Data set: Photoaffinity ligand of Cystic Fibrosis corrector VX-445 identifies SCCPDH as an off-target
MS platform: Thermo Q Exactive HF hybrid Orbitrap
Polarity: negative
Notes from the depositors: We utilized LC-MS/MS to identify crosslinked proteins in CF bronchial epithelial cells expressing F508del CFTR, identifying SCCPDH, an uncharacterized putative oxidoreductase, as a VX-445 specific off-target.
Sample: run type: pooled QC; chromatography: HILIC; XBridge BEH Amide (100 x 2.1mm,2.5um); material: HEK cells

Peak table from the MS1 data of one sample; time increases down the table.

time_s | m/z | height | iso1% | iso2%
289 | 415.021 | 2.5e4 | - | -
289 | 358.995 | 2.5e4 | - | -
289 | 481.013 | 2.5e4 | - | -
290 | 146.045 | 7.5e4 | - | -
290 | 116.050 | 7.1e4 | - | -
290 | 267.010 | 5.4e4 | - | -
290 | 241.010 | 4.9e4 | - | -
290 | 235.003 | 4.9e4 | - | -
290 | 355.020 | 4.3e4 | - | -
290 | 302.991 | 2.6e4 | - | -
290 | 351.005 | 4.1e4 | - | -
290 | 209.004 | 3.9e4 | - | -
290 | 383.015 | 3.2e4 | - | -
290 | 249.019 | 2.7e4 | - | -
290 | 323.013 | 4.8e4 | - | -
290 | 154.992 | 2.8e4 | - | -
290 | 180.989 | 2.8e4 | - | -
290 | 187.941 | 9.2e4 | - | -
290 | 144.991 | 5.5e4 | - | -
290 | 94.995 | 4.5e4 | - | -
290 | 381.019 | 3.0e4 | - | -
290 | 136.964 | 2.5e4 | - | -
290 | 212.997 | 2.5e4 | - | -
291 | 147.044 | 6.3e4 | - | -
291 | 341.004 | 4.6e4 | - | -
291 | 299.016 | 3.3e4 | - | -
291 | 128.996 | 3.0e4 | - | -
291 | 162.998 | 2.8e4 | - | -
291 | 154.088 | 1.4e5 | - | -
291 | 291.007 | 5.7e4 | - | -
291 | 152.996 | 4.0e4 | - | -
291 | 226.994 | 3.9e4 | - | -
291 | 405.016 | 3.6e4 | - | -
291 | 117.018 | 2.9e4 | - | -
291 | 286.996 | 2.7e4 | - | -
291 | 103.040 | 2.5e4 | - | -
291 | 145.013 | 1.5e5 | - | -
291 | 130.992 | 4.5e4 | - | -
291 | 179.055 | 4.3e4 | - | -
291 | 232.932 | 4.3e4 | - | -
291 | 202.997 | 4.1e4 | - | -
291 | 276.991 | 3.8e4 | - | -
291 | 200.998 | 3.1e4 | - | -
291 | 455.013 | 3.0e4 | - | -
291 | 194.988 | 2.9e4 | - | -
291 | 301.012 | 2.9e4 | - | -
291 | 131.009 | 2.8e4 | - | -
291 | 258.109 | 2.8e4 | - | -
291 | 487.020 | 2.5e4 | - | -
291 | 465.018 | 3.2e4 | - | -
291 | 331.022 | 2.6e4 | - | -
292 | 359.055 | 1.9e5 | 10 | -
292 | 92.996 | 1.1e5 | - | -
292 | 232.059 | 6.1e4 | - | -
292 | 181.991 | 5.5e4 | - | -
292 | 259.001 | 5.3e4 | - | -
292 | 391.001 | 3.2e4 | - | -
292 | 318.052 | 2.6e4 | - | -
292 | 273.017 | 4.3e4 | - | -
292 | 127.000 | 2.6e4 | - | -
292 | 101.024 | 5.5e4 | - | -
292 | 469.029 | 2.5e4 | - | -
292 | 268.110 | 2.4e4 | - | -
292 | 352.185 | 3.9e4 | - | -
292 | 172.126 | 3.5e4 | - | -
292 | 119.034 | 2.9e4 | - | -
292 | 337.029 | 2.7e4 | - | -
292 | 255.026 | 2.5e4 | - | -
293 | 172.957 | 3.1e4 | - | -
293 | 159.029 | 2.9e4 | - | -
293 | 172.119 | 8.2e4 | - | -
293 | 296.073 | 5.8e4 | - | -
293 | 143.045 | 3.4e4 | - | -
293 | 186.998 | 2.7e4 | - | -
293 | 215.032 | 6.8e4 | - | -
293 | 233.078 | 4.3e4 | - | -
293 | 217.029 | 2.4e4 | - | -
294 | 164.835 | 1.1e5 | - | -
294 | 92.928 | 3.2e4 | - | -
294 | 297.994 | 3.0e4 | - | -
294 | 349.013 | 4.0e4 | - | -
294 | 483.008 | 2.7e4 | - | -
294 | 269.055 | 1.1e5 | 9 | 31
295 | 308.097 | 4.3e4 | - | -
295 | 154.061 | 9.2e4 | - | -
295 | 242.078 | 3.1e4 | - | -
297 | 276.017 | 2.5e4 | - | -
297 | 174.035 | 5.0e4 | - | -
298 | 114.019 | 1.3e5 | - | -
299 | 115.003 | 6.4e4 | - | -
300 | 285.000 | 5.4e4 | - | -
300 | 349.089 | 5.4e4 | - | -
300 | 112.039 | 8.5e4 | - | -
300 | 156.029 | 7.8e4 | - | -
300 | 393.053 | 6.9e4 | - | -
300 | 175.037 | 5.6e4 | - | -
300 | 220.987 | 4.8e4 | - | -
300 | 188.981 | 4.5e4 | - | -
300 | 334.998 | 3.4e4 | - | -
300 | 367.003 | 3.3e4 | - | -
300 | 399.010 | 3.0e4 | - | -
300 | 132.029 | 2.9e4 | - | -
300 | 568.101 | 7.7e4 | 24 | -
300 | 252.994 | 4.7e4 | - | -
301 | 268.963 | 7.7e4 | - | -
301 | 242.028 | 6.7e4 | - | -
301 | 273.966 | 4.4e4 | - | -
301 | 463.022 | 2.4e4 | - | -
301 | 413.025 | 2.5e4 | - | -
302 | 139.050 | 3.0e4 | - | -
302 | 415.034 | 2.6e4 | - | -
302 | 264.010 | 8.0e4 | - | -
303 | 104.025 | 2.4e4 | - | -
303 | 259.018 | 2.6e4 | - | -
305 | 243.062 | 6.7e4 | - | -
305 | 325.065 | 4.8e4 | - | -
306 | 132.867 | 2.4e5 | - | -
306 | 164.835 | 2.8e4 | - | -
306 | 227.960 | 3.2e4 | - | -
306 | 130.039 | 2.8e4 | - | -
307 | 280.104 | 7.2e4 | - | -
307 | 430.084 | 4.9e4 | 20 | -
307 | 255.905 | 3.2e4 | - | -
307 | 136.862 | 7.5e4 | - | -
307 | 253.908 | 4.9e4 | - | -
307 | 247.994 | 3.3e4 | - | -
307 | 257.078 | 7.2e4 | 18 | -
308 | 308.099 | 1.2e5 | 12 | -
308 | 347.047 | 5.2e4 | - | -
308 | 185.993 | 6.8e4 | - | -
309 | 213.012 | 8.2e4 | - | -
309 | 196.022 | 1.8e5 | - | -
309 | 160.841 | 9.1e4 | - | -
309 | 162.838 | 8.4e4 | - | -
310 | 116.928 | 5.6e4 | - | -
312 | 146.965 | 4.0e4 | - | -
312 | 107.024 | 3.3e4 | - | -
313 | 187.037 | 6.8e4 | - | -
313 | 215.032 | 2.2e5 | 7 | 34
313 | 242.052 | 4.5e4 | - | -
313 | 180.972 | 2.6e4 | - | -
313 | 157.011 | 2.5e4 | - | -
313 | 151.060 | 1.2e5 | - | -
313 | 197.066 | 7.7e4 | - | -
313 | 276.017 | 5.6e4 | - | -
313 | 293.049 | 3.2e4 | - | -
313 | 102.956 | 2.9e4 | - | -
313 | 248.960 | 2.4e4 | - | -
314 | 198.074 | 8.4e4 | 9 | -
314 | 361.107 | 2.8e4 | - | -
314 | 282.084 | 1.2e5 | 12 | -
314 | 350.072 | 2.9e4 | - | -
315 | 231.023 | 6.4e4 | - | -
315 | 351.009 | 3.1e4 | - | -
316 | 326.109 | 1.4e5 | 14 | -
316 | 98.025 | 5.9e4 | - | -
316 | 315.081 | 5.3e4 | - | -
316 | 214.033 | 1.2e5 | 7 | -
316 | 116.034 | 7.9e4 | - | -
316 | 74.025 | 4.2e4 | - | -
316 | 106.040 | 4.2e4 | - | -
316 | 367.136 | 3.1e4 | - | -
316 | 132.012 | 2.4e4 | - | -
316 | 269.088 | 4.6e4 | - | -
316 | 179.055 | 1.3e5 | - | -
316 | 310.151 | 3.2e4 | - | -
317 | 331.055 | 3.9e4 | - | -
317 | 225.061 | 3.6e4 | - | -
317 | 230.007 | 1.1e5 | - | -
317 | 481.891 | 5.0e4 | - | -
317 | 397.930 | 4.6e4 | - | -
317 | 565.853 | 4.3e4 | 15 | 37
317 | 214.048 | 4.0e4 | 16 | -
318 | 649.815 | 2.5e4 | 20 | 47
318 | 733.777 | 2.4e4 | - | -
318 | 700.716 | 2.4e4 | - | -
322 | 877.626 | 2.7e4 | - | -
322 | 930.591 | 2.6e4 | - | -
322 | 969.574 | 2.1e5 | - | -
323 | 718.191 | 4.1e4 | 68 | -
323 | 846.630 | 3.1e4 | - | -
323 | 130.963 | 1.6e5 | - | -
323 | 758.671 | 1.5e5 | - | -
323 | 717.690 | 1.4e5 | - | -
323 | 972.572 | 6.7e4 | - | -
323 | 801.154 | 5.0e4 | - | -
323 | 927.096 | 3.9e4 | - | -
323 | 674.709 | 3.9e4 | - | -
323 | 968.575 | 2.2e5 | - | -
323 | 468.800 | 1.1e5 | - | -
323 | 804.648 | 8.4e4 | 19 | 17
323 | 760.172 | 5.4e4 | - | -
323 | 635.730 | 4.0e4 | - | -
323 | 299.884 | 3.3e4 | - | -
323 | 717.192 | 2.5e4 | - | -
323 | 842.633 | 1.7e5 | - | -
323 | 760.670 | 1.3e5 | 44 | -
323 | 802.153 | 6.1e4 | - | -
323 | 300.878 | 6.1e4 | - | -
323 | 970.076 | 5.6e4 | 88 | -
